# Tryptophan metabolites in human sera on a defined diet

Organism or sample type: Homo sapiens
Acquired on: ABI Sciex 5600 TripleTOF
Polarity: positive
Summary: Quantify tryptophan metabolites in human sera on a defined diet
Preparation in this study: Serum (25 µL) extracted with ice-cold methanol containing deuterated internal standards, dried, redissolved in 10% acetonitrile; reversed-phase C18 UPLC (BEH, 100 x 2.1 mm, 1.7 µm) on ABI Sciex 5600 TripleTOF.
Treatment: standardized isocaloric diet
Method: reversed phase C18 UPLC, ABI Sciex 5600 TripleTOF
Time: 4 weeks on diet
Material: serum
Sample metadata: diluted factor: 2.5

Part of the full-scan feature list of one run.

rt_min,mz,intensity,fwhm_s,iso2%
15.83,493.175,4.3e2,11,-
15.83,311.293,3.5e2,16,-
15.83,466.236,2.3e2,11,-
15.83,385.229,2.2e2,23,-
15.87,341.307,9.3e2,9,-
15.87,465.415,5.3e2,57,-
15.87,353.221,3.2e2,14,-
15.87,415.205,3.0e2,9,-
15.87,337.275,3.0e2,25,-
15.87,429.297,2.2e2,11,-
15.87,253.244,1.2e2,34,-
15.87,365.234,1.1e2,18,-
15.91,342.320,7.6e2,32,-
15.91,267.299,3.5e2,11,-
15.91,478.388,3.4e2,23,-
15.91,431.330,3.2e2,30,-
15.91,307.298,2.0e2,21,-
15.91,275.196,1.7e2,64,-
15.91,293.243,1.2e2,14,-
15.91,353.843,1.2e2,18,-
15.91,212.188,1.1e2,11,-
15.91,249.282,1.1e2,14,-
15.95,320.295,6.8e2,18,-
15.95,424.324,3.7e2,11,-
15.95,489.381,3.0e2,14,-
15.95,185.137,2.6e2,11,-
15.95,329.284,1.9e2,16,-
15.95,380.297,1.9e2,16,-
15.95,319.300,1.6e2,25,-
15.95,156.153,1.5e2,16,-
15.95,311.182,1.2e2,9,-
15.95,351.223,1.2e2,37,-
15.95,242.312,1.1e2,48,-
15.95,207.196,1.1e2,30,-
15.99,335.165,8.5e2,44,-
15.99,245.254,7.1e2,16,-
15.99,302.281,6.6e2,25,-
15.99,382.273,4.2e2,11,-
15.99,499.472,4.0e2,14,-
15.99,463.433,3.4e2,25,-
